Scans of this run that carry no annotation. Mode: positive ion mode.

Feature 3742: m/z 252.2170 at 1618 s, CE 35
207.2261 (100)
210.9864 (15)
224.2721 (5)
234.1325 (9)
236.0005 (4)

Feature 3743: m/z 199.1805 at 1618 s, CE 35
74.0669 (63)
139.1081 (5)
157.9632 (100)
181.0524 (26)

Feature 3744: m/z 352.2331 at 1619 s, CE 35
115.1179 (10)
125.1077 (4)
130.9299 (11)
141.1611 (11)
153.0225 (6)
159.0130 (8)
160.9200 (5)
164.8995 (6)
171.0312 (8)
230.8354 (4)
235.0434 (4)
271.2078 (12)
288.7221 (100)
306.9481 (28)
310.1512 (5)
311.2224 (40)
323.9767 (8)
324.6899 (4)
334.1904 (49)

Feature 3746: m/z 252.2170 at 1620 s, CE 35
175.0500 (5)
207.1270 (100)
208.2034 (10)
211.0558 (7)
233.0939 (11)
235.1857 (16)

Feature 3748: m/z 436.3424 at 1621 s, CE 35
355.2702 (14)
373.1974 (7)
390.9787 (100)
418.0388 (7)

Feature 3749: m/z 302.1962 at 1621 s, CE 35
134.1379 (5)
154.8538 (7)
161.0945 (6)
175.1054 (4)
181.1168 (10)
186.9777 (5)
202.1956 (11)
210.0094 (9)
221.0515 (9)
225.1038 (12)
239.0686 (64)
242.1835 (7)
243.0686 (8)
255.8883 (15)
257.0960 (91)
260.8122 (100)
266.3070 (11)
267.2090 (5)
278.7732 (39)
283.1295 (4)
285.1953 (15)
286.2306 (9)
291.0761 (11)
292.7260 (4)

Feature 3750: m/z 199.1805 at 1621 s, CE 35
74.0857 (70)
100.0269 (20)
117.0583 (5)
157.9958 (100)
163.1581 (6)
181.0973 (23)

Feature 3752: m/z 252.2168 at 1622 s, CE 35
207.1354 (100)
208.2350 (7)
235.0291 (4)

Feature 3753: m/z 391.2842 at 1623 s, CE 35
149.0481 (100)
166.9748 (21)
278.9360 (38)

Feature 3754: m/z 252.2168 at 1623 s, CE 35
207.2047 (34)
208.1738 (100)
217.1622 (6)
235.2163 (23)

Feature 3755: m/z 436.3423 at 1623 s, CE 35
355.1721 (30)
373.2395 (12)
391.1675 (100)
400.0467 (4)
418.0432 (13)

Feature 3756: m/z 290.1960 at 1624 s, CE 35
100.9932 (5)
113.0108 (8)
121.0762 (5)
126.9628 (7)
155.0909 (7)
171.1537 (17)
172.1957 (16)
189.1454 (7)
213.0908 (9)
216.0389 (10)
218.9137 (14)
244.0297 (22)
245.0530 (84)
245.9685 (21)
246.9563 (12)
249.0328 (41)
250.9383 (8)
252.1899 (15)
255.1624 (12)
262.1836 (9)
263.2464 (10)
266.9655 (7)
271.9848 (91)
273.0008 (100)
275.3275 (17)
276.1967 (11)
281.0997 (8)

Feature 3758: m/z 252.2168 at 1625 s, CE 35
207.0855 (100)
208.1936 (6)

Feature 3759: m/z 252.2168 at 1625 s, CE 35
207.0899 (25)
208.1958 (100)
235.1316 (18)

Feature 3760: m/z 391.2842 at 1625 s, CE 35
149.0940 (100)
167.0625 (26)
260.0465 (9)
260.7468 (9)
278.8593 (39)
327.6653 (5)
373.0620 (4)

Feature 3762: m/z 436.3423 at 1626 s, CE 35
355.3818 (20)
372.8470 (16)
390.9682 (100)
395.0439 (6)
418.0861 (5)

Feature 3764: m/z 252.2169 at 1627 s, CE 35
207.0909 (100)
208.2241 (4)

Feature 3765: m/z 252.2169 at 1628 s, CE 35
207.1476 (23)
208.1251 (100)
235.2348 (7)

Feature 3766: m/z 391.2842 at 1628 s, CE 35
149.0002 (100)
167.0637 (21)
259.7393 (6)
279.0434 (43)
328.2076 (5)

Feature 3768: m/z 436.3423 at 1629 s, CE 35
354.7164 (12)
355.3401 (23)
373.2179 (9)
390.3252 (14)
391.0212 (100)
418.1299 (12)

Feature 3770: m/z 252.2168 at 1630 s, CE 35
207.1117 (100)
208.2022 (5)

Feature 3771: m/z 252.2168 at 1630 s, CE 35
207.1148 (29)
208.1759 (100)
235.1954 (14)

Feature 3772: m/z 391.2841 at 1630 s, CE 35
149.0383 (100)
166.9352 (23)
260.2223 (15)
260.8986 (8)
278.2711 (5)
278.9628 (31)
328.0156 (7)
372.9851 (6)

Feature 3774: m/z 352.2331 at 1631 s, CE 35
100.9751 (5)
111.0183 (9)
115.1189 (10)
123.0708 (20)
125.1109 (12)
131.0458 (11)
169.1791 (5)
175.1641 (4)
179.1874 (8)
193.2350 (5)
199.0665 (4)
222.0502 (5)
231.0500 (5)
271.1755 (22)
275.1079 (5)
286.2667 (5)
288.2343 (48)
288.9561 (88)
301.9257 (6)
305.9966 (24)
307.2047 (26)
308.1297 (6)
311.1231 (60)
316.0739 (18)
323.3741 (5)
333.2604 (8)
334.1702 (100)

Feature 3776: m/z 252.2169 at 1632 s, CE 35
207.1522 (100)
208.1315 (8)

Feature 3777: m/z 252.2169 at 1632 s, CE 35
207.1943 (27)
208.2327 (100)
235.0541 (26)

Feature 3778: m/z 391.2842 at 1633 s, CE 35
149.0722 (100)
166.9480 (27)
278.9247 (33)
373.1823 (5)

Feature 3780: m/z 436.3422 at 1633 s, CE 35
355.3095 (27)
372.4196 (8)
373.2151 (14)
390.9883 (100)
418.1976 (8)

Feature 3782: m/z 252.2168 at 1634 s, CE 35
207.1190 (100)
208.0852 (5)

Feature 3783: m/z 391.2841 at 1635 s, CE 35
149.0060 (100)
167.0381 (21)
259.7810 (6)
278.8478 (35)
373.0517 (4)

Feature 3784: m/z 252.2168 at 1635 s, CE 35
157.1098 (4)
195.1175 (6)
207.1014 (30)
208.0954 (100)
211.1195 (12)
212.0535 (4)
217.2677 (14)
235.2118 (39)

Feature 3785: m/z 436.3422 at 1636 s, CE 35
355.3054 (21)
373.2630 (7)
390.9832 (100)
418.0540 (6)

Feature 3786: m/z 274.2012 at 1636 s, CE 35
196.1611 (100)
204.2119 (5)
211.1583 (31)
227.8867 (7)
228.8772 (25)
233.0581 (8)
239.1776 (7)
253.2657 (5)
256.0638 (42)
257.0285 (59)

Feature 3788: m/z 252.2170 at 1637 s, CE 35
207.1098 (100)
208.0936 (10)
211.0349 (4)
233.1479 (7)
234.2871 (4)
235.1093 (7)

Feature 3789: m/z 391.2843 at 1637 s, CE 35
149.1153 (100)
167.0679 (20)
260.2786 (9)
260.9026 (4)
278.2721 (4)
279.0368 (39)
373.2481 (8)

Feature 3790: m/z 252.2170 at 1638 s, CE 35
159.1344 (5)
160.9127 (6)
175.1170 (6)
189.0266 (5)
193.2127 (13)
195.1115 (16)
197.0799 (5)
207.1411 (27)
208.2340 (100)
209.2302 (7)
211.1638 (14)
212.0314 (11)
217.2516 (13)
222.8327 (5)
235.1674 (86)
237.0231 (8)
241.7848 (5)

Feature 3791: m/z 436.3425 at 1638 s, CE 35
355.2390 (28)
372.9406 (12)
390.4147 (12)
391.1051 (100)

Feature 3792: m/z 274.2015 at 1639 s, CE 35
192.0939 (4)
196.2400 (100)
211.2279 (11)
229.0212 (24)
232.7328 (11)
239.1998 (6)
256.1344 (24)
257.0546 (24)
265.3285 (13)

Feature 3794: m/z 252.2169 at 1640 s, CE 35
207.1447 (100)
208.1920 (8)
233.1172 (11)
235.1410 (9)

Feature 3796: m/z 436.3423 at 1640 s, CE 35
355.2070 (28)
373.0034 (9)
391.0255 (100)
418.1521 (6)

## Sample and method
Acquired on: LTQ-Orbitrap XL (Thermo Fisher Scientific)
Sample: a blank or control run
Data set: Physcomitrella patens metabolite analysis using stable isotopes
